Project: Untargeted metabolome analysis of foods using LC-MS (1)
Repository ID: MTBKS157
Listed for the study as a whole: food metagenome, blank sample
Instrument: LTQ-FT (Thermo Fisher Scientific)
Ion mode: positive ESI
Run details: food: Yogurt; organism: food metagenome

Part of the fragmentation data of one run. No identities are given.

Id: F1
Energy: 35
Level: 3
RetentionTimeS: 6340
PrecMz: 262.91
mz_array: [172.8647, 174.9273, 190.7249, 214.8478, 217.0520, 217.9571, 218.8999, 230.2107, 234.9957, 245.2039]
intensity_array: [92, 100, 25, 6, 9, 4, 36, 6, 7, 5]

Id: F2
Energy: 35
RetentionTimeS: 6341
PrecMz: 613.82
mz_array: [384.3210, 523.9061, 537.8756, 566.6643, 569.7977, 572.7776, 576.2346, 585.8027, 590.2589, 593.1115]
intensity_array: [20, 65, 43, 45, 27, 50, 66, 23, 100, 84]

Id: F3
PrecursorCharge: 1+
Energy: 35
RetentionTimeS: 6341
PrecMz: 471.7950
mz_array: [425.7925, 428.0156, 431.8547, 434.4977, 446.1225, 449.2201, 451.3680, 453.7525, 456.8087, 464.1697]
intensity_array: [23, 26, 49, 50, 31, 23, 25, 100, 49, 24]

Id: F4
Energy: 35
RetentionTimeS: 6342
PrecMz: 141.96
mz_array: [97.9085, 113.9610]
intensity_array: [100, 5]

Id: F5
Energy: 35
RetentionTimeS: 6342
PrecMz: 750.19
mz_array: [609.1085, 614.1618, 619.6059, 659.5930, 696.5757, 705.6611, 706.7390, 714.1177, 714.9783, 726.8215]
intensity_array: [26, 29, 69, 54, 36, 36, 35, 72, 100, 35]

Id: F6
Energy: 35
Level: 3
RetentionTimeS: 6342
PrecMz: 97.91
mz_array: [56.7735]
intensity_array: [100]

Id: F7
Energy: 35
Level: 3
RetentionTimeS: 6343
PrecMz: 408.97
mz_array: [274.9396, 318.8771, 363.8647]
intensity_array: [3, 100, 3]

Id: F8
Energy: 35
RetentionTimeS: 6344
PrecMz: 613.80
mz_array: [470.8855, 523.7419, 548.3224, 555.7828, 569.2770, 571.7736, 582.8229, 586.2610, 589.8459, 593.0078]
intensity_array: [27, 100, 43, 34, 19, 22, 23, 26, 18, 36]

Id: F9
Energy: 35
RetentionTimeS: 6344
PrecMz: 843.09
mz_array: [580.5452, 713.9156, 753.7696, 813.9488, 825.6182]
intensity_array: [22, 57, 60, 53, 100]

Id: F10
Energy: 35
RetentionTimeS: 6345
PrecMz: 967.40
mz_array: [502.7911, 558.3333, 576.9135, 922.9453]
intensity_array: [52, 97, 100, 41]

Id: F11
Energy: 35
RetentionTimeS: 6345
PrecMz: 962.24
mz_array: [485.9221, 532.5563, 862.3701, 916.6153, 941.5765]
intensity_array: [38, 42, 100, 75, 44]

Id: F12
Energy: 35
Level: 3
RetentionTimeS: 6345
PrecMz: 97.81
mz_array: [56.8663]
intensity_array: [100]

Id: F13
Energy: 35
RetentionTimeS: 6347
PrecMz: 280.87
mz_array: [221.1415, 234.0575, 235.0579, 249.1254, 252.9440, 261.8953, 262.8532, 265.0182]
intensity_array: [4, 4, 9, 6, 4, 11, 100, 98]

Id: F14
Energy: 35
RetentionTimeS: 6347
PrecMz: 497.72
mz_array: [447.1392, 456.8666, 469.4925, 475.3325, 477.3536, 479.0260, 479.8062, 484.5045, 488.0005, 489.4966]
intensity_array: [18, 46, 30, 21, 21, 23, 100, 23, 20, 46]

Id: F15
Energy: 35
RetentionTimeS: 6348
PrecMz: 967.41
mz_array: [290.9744, 431.9692, 678.8284, 868.1227, 905.9794, 941.7231, 951.7578, 958.2708]
intensity_array: [8, 6, 16, 68, 65, 100, 46, 48]

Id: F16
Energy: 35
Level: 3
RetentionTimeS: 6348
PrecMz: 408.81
mz_array: [318.8575, 391.3839]
intensity_array: [100, 4]

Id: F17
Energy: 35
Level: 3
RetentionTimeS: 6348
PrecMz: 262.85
mz_array: [172.8544, 174.8888, 191.0027, 213.9067, 216.9898, 218.8310, 244.9545]
intensity_array: [100, 97, 41, 7, 11, 26, 6]

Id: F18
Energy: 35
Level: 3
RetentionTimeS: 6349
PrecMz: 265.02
mz_array: [249.0223]
intensity_array: [100]

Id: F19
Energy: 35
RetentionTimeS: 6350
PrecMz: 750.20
mz_array: [676.4394, 688.9061, 689.8927, 703.5526, 708.4916, 721.3155, 722.9483, 725.1896, 727.1317]
intensity_array: [9, 22, 22, 26, 38, 39, 45, 100, 51]

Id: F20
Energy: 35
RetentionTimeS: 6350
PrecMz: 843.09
mz_array: [643.4247, 709.6402, 712.7897, 713.9426, 725.2173, 740.0641, 741.3428, 769.5918, 825.7476, 834.0137]
intensity_array: [9, 48, 67, 18, 78, 100, 18, 45, 18, 26]

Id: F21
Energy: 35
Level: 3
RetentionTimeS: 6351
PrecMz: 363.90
mz_array: [273.8907, 291.7603, 318.8240, 319.8746]
intensity_array: [4, 8, 100, 82]

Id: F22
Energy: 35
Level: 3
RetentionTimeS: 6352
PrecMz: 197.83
mz_array: [113.9430, 141.9329, 153.8684, 156.8005, 158.8690, 159.5444, 167.8919, 169.2581, 169.9291, 179.8147]
intensity_array: [10, 100, 20, 12, 12, 7, 11, 33, 45, 71]

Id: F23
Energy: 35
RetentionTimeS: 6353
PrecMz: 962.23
mz_array: [924.0934, 929.4092]
intensity_array: [100, 63]

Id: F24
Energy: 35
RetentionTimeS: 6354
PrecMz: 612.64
mz_array: [521.8052, 538.3525, 575.4203, 577.0165, 583.6152, 584.4423, 588.0131, 589.9222, 590.7189, 591.4910]
intensity_array: [21, 100, 32, 23, 78, 24, 20, 51, 40, 61]

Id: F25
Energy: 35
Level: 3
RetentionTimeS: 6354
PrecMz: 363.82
mz_array: [273.8708, 291.9001, 318.8170, 319.8851, 320.8936]
intensity_array: [6, 7, 93, 100, 4]

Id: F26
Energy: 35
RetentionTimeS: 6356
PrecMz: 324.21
mz_array: [212.1797, 268.2301, 305.9176]
intensity_array: [4, 100, 3]

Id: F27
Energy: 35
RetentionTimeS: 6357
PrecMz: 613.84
mz_array: [222.2840, 503.7344, 555.8781, 567.7396, 572.8193, 584.2404, 592.8873, 594.0529, 595.4917]
intensity_array: [52, 25, 54, 12, 100, 48, 58, 29, 16]

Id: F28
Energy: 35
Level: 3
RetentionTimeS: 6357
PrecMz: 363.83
mz_array: [291.8192, 318.8640, 319.9036]
intensity_array: [13, 100, 73]

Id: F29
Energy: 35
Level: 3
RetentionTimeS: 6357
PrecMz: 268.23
mz_array: [212.1011, 252.3023]
intensity_array: [100, 11]

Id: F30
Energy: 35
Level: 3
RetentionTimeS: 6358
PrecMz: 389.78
mz_array: [283.8312, 284.9318, 301.8435, 315.9536, 319.8068, 345.8835, 363.7601]
intensity_array: [85, 5, 24, 4, 7, 100, 15]

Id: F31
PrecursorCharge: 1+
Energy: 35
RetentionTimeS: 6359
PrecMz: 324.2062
mz_array: [268.2150]
intensity_array: [100]

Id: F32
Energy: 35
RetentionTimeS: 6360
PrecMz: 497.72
mz_array: [411.3456, 441.8243, 449.7974, 454.2424, 463.0292, 474.7883, 476.3381, 477.8610, 479.5815, 482.1978]
intensity_array: [28, 25, 44, 32, 53, 29, 34, 54, 100, 34]

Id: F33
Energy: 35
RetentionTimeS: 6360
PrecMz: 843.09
mz_array: [818.6033, 827.6318]
intensity_array: [32, 100]

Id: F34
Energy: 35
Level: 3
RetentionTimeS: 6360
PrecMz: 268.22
mz_array: [212.1203, 252.2357]
intensity_array: [100, 5]

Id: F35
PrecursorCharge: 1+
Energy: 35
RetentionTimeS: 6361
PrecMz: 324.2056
mz_array: [268.1698, 288.0043, 305.9772]
intensity_array: [100, 4, 5]

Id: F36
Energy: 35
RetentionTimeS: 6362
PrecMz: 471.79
mz_array: [381.9520, 402.0349, 430.8281, 439.4318, 444.8042, 448.9791, 454.0248, 457.3420, 458.3205, 463.0758]
intensity_array: [14, 10, 33, 11, 36, 45, 100, 13, 31, 35]

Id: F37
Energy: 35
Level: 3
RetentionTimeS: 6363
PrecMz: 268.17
mz_array: [212.0446, 252.2067]
intensity_array: [100, 9]

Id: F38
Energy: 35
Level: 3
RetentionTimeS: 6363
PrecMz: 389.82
mz_array: [283.7479, 301.7943, 315.8667, 345.8335, 346.9221, 361.7937, 363.7964, 379.8687]
intensity_array: [89, 25, 4, 100, 11, 30, 19, 8]

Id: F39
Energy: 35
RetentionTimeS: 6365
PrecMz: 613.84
mz_array: [332.2159, 523.8026, 524.7608, 567.8946, 575.5588, 592.7027, 594.6862, 595.7336, 600.0777, 609.7364]
intensity_array: [24, 100, 45, 21, 25, 26, 69, 28, 28, 24]

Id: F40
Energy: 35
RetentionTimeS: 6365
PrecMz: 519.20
mz_array: [461.0901, 473.9485, 477.8401, 490.7879, 491.8342, 495.9763, 498.0938, 503.8129, 507.5812, 513.7204]
intensity_array: [38, 25, 57, 83, 72, 30, 100, 46, 34, 60]

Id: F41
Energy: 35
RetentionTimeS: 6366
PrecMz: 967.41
mz_array: [549.2634, 848.6631, 877.8262, 892.4010, 923.3896, 952.7070]
intensity_array: [6, 15, 100, 48, 32, 10]

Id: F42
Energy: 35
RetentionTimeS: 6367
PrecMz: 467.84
mz_array: [363.8578, 378.0215, 408.3180, 408.9460, 426.3136, 452.1151, 454.3846, 458.7672]
intensity_array: [16, 3, 3, 100, 3, 5, 5, 6]

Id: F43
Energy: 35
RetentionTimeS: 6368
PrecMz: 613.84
mz_array: [478.8232, 516.1403, 523.7382, 526.1026, 551.5438, 569.3287, 577.6784, 586.0516, 596.6185, 604.3873]
intensity_array: [37, 44, 100, 34, 51, 36, 65, 44, 33, 71]

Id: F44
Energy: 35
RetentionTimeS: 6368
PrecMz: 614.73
mz_array: [540.3087, 542.8101, 569.0976, 579.6940, 590.0377, 591.7063]
intensity_array: [97, 42, 76, 15, 56, 100]

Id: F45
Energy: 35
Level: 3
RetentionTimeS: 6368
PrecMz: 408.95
mz_array: [318.8923]
intensity_array: [100]

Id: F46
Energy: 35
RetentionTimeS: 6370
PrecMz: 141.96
mz_array: [97.8921]
intensity_array: [100]

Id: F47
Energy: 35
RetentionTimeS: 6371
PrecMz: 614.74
mz_array: [208.8094, 528.5251, 537.3232, 543.7045, 548.1304, 552.9630, 570.4133, 585.3763, 587.4919, 591.3325]
intensity_array: [49, 100, 35, 15, 21, 15, 46, 25, 26, 40]

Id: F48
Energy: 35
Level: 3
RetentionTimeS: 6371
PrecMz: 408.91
mz_array: [318.8031]
intensity_array: [100]

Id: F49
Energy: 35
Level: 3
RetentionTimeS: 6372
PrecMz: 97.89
mz_array: [56.8638]
intensity_array: [100]

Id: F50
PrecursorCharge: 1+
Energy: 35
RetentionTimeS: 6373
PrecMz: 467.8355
mz_array: [363.8711, 378.0915, 408.9628, 426.1971, 449.7367, 458.0659, 459.1404]
intensity_array: [17, 4, 100, 3, 4, 4, 8]

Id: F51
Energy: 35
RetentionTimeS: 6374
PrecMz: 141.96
mz_array: [97.9149, 113.8968]
intensity_array: [100, 3]

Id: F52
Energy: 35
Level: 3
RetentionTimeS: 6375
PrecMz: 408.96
mz_array: [318.8297]
intensity_array: [100]

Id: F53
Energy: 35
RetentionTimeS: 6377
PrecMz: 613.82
mz_array: [308.6809, 522.3513, 523.8736, 524.6726, 542.0170, 572.5587, 586.2680, 590.1579, 591.8747, 593.4299]
intensity_array: [19, 20, 100, 22, 40, 23, 20, 35, 24, 42]

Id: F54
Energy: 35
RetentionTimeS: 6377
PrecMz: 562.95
mz_array: [359.0023, 472.7347, 520.7936, 522.7186, 527.3120, 533.9266, 539.9526, 541.3907, 544.5055, 550.1274]
intensity_array: [36, 39, 16, 68, 23, 100, 65, 47, 59, 47]

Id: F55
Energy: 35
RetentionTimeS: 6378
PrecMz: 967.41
mz_array: [828.3833, 877.3354, 942.0976]
intensity_array: [13, 22, 100]

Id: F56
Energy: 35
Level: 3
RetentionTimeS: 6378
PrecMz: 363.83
mz_array: [273.7615, 291.7897, 318.8353, 319.8733]
intensity_array: [10, 8, 100, 92]

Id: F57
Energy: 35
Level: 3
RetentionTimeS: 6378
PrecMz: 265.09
mz_array: [148.8097, 249.0990]
intensity_array: [14, 100]

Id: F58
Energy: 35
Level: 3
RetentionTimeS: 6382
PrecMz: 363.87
mz_array: [291.7218, 318.8626, 319.8198]
intensity_array: [8, 100, 87]

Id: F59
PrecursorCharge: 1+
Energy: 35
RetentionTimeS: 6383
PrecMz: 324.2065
mz_array: [212.1252, 268.2337, 288.0912]
intensity_array: [4, 100, 3]

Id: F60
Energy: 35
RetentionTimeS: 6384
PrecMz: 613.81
mz_array: [523.7994, 541.4724, 555.4941, 576.7668, 577.6135, 588.6310, 590.7850, 592.4441, 598.5179, 605.2057]
intensity_array: [100, 20, 25, 34, 21, 20, 21, 42, 21, 30]

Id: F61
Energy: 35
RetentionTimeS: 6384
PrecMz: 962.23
mz_array: [882.6824, 938.9763]
intensity_array: [38, 100]

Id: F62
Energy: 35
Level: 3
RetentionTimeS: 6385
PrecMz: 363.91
mz_array: [273.9888, 291.9920, 318.8274, 319.8646, 321.0571]
intensity_array: [5, 4, 100, 89, 4]

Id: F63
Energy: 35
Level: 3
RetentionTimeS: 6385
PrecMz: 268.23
mz_array: [212.1563]
intensity_array: [100]

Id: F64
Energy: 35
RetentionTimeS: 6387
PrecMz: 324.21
mz_array: [212.1459, 268.1348, 287.9777, 306.1203]
intensity_array: [4, 100, 4, 5]

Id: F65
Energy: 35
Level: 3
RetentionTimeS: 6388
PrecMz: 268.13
mz_array: [212.1539, 252.1796]
intensity_array: [100, 11]

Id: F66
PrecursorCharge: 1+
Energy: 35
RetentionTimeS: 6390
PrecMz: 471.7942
mz_array: [384.9102, 413.3678, 414.3322, 427.8978, 430.2823, 442.5040, 453.7906, 458.0362, 458.7334, 460.0381]
intensity_array: [35, 15, 12, 62, 19, 36, 78, 100, 29, 61]

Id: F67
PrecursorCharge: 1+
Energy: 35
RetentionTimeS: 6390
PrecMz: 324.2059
mz_array: [268.2114, 287.9648, 306.0266]
intensity_array: [100, 3, 4]

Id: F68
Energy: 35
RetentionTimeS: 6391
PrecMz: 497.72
mz_array: [444.8746, 451.2832, 452.1622, 453.8450, 470.1417, 471.6879, 475.3451, 477.2138, 482.8274]
intensity_array: [44, 30, 27, 35, 25, 42, 100, 75, 40]

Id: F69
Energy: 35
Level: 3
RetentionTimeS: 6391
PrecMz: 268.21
mz_array: [212.1154, 252.2452]
intensity_array: [100, 7]

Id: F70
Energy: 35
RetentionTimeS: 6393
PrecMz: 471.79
mz_array: [378.8951, 414.2166, 441.7503, 453.9268, 455.2592, 458.3640, 463.8252]
intensity_array: [20, 26, 34, 11, 9, 100, 21]

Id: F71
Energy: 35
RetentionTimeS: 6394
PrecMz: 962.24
mz_array: [280.2217, 295.7226, 393.0938, 873.6142, 888.2464, 893.4678]
intensity_array: [19, 14, 23, 100, 98, 82]

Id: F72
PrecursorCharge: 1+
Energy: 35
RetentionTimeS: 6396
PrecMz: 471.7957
mz_array: [427.8296, 431.8818, 442.4319, 443.3013, 448.1666, 448.9463, 453.6846, 457.3528, 461.3009, 463.3377]
intensity_array: [20, 35, 19, 39, 32, 21, 78, 18, 100, 92]

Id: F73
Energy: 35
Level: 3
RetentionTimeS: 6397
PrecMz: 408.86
mz_array: [318.9307]
intensity_array: [100]

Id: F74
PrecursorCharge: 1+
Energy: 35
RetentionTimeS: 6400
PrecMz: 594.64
mz_array: [520.8231, 564.7187]
intensity_array: [100, 44]

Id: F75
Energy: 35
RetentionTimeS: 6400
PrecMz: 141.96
mz_array: [97.8979, 113.8584]
intensity_array: [100, 4]

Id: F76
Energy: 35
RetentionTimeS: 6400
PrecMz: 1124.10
mz_array: [675.0194, 739.3798]
intensity_array: [100, 86]

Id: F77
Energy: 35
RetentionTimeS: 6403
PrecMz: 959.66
mz_array: [868.4706, 869.2592, 885.8146]
intensity_array: [67, 44, 100]

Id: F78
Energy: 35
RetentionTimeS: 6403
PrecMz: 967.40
mz_array: [542.1435]
intensity_array: [100]

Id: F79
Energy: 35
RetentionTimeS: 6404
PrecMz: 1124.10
mz_array: [875.4409, 977.2545, 995.7173, 1015.6605, 1034.4331, 1041.6672, 1069.4197, 1079.4312, 1086.7849, 1094.3561]
intensity_array: [48, 14, 20, 35, 47, 51, 100, 72, 65, 35]

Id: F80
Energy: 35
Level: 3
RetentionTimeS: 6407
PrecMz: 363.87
mz_array: [273.8478, 291.8419, 318.8369, 319.8202]
intensity_array: [5, 9, 100, 99]

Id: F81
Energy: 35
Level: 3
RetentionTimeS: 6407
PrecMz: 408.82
mz_array: [318.7761]
intensity_array: [100]

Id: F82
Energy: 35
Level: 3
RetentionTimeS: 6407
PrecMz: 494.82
mz_array: [214.2924, 404.8903, 420.7346, 422.4403, 450.8725, 466.6161]
intensity_array: [13, 100, 66, 4, 19, 40]

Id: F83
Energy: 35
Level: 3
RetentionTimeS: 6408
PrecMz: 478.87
mz_array: [273.0540, 281.1388, 316.9267, 319.0038, 388.9204, 406.9419, 434.7965, 440.3644]
intensity_array: [27, 20, 100, 6, 34, 23, 18, 23]

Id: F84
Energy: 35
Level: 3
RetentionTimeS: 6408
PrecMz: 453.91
mz_array: [363.8877, 409.1520, 409.9544]
intensity_array: [100, 13, 3]

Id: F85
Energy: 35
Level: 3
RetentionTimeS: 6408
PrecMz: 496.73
mz_array: [406.7610, 422.7768, 424.6488, 452.9068, 468.7080]
intensity_array: [100, 63, 8, 13, 29]

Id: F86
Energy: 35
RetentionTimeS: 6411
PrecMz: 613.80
mz_array: [480.8208, 523.2745, 523.9235, 525.9075, 541.3574, 542.8181, 576.0788, 591.0461, 593.0770, 599.7060]
intensity_array: [10, 14, 100, 13, 13, 10, 17, 10, 13, 10]

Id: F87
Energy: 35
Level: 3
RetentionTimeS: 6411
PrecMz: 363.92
mz_array: [273.8203, 291.8962, 318.8986, 319.8789, 321.1100]
intensity_array: [5, 4, 100, 95, 3]

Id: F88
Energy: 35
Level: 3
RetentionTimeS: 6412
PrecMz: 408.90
mz_array: [132.8087, 318.9560]
intensity_array: [4, 100]

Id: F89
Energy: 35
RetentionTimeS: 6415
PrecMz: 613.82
mz_array: [495.2391, 523.9102, 524.8196, 540.1118, 577.1146, 583.2773, 590.5035, 595.1903, 600.0199]
intensity_array: [12, 77, 13, 70, 100, 46, 35, 5, 38]

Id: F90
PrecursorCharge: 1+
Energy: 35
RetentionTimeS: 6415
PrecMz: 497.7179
mz_array: [195.1699, 363.9139, 400.8240, 469.6745, 470.4437, 477.2186]
intensity_array: [25, 71, 72, 16, 25, 100]

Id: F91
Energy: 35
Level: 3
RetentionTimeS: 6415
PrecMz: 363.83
mz_array: [273.7060, 291.8348, 318.8560, 319.9279, 320.8483]
intensity_array: [5, 8, 100, 89, 6]

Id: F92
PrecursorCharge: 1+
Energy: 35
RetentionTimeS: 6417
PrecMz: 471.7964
mz_array: [298.0535, 413.9177, 443.4170, 444.3595, 451.2224, 453.6625, 454.3472, 459.9714]
intensity_array: [41, 10, 48, 28, 38, 100, 4, 27]

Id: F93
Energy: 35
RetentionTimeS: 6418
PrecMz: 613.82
mz_array: [523.7822, 536.7078, 540.0660, 553.8362, 569.7832, 576.8817, 584.3879, 591.2519, 609.0947]
intensity_array: [100, 16, 8, 15, 22, 33, 32, 41, 35]

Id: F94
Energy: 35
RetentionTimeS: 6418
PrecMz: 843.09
mz_array: [701.9853, 752.5399, 770.6793, 773.4861, 791.5591, 796.4565, 806.2008]
intensity_array: [14, 15, 33, 76, 30, 33, 100]

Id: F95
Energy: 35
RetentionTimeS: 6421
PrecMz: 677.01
mz_array: [313.5740, 460.9587]
intensity_array: [15, 100]

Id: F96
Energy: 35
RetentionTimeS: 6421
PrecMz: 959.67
mz_array: [324.8170, 914.5585]
intensity_array: [84, 100]

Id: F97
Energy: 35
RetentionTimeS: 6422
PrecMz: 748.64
mz_array: [702.9855, 704.3139, 711.9896]
intensity_array: [43, 100, 63]
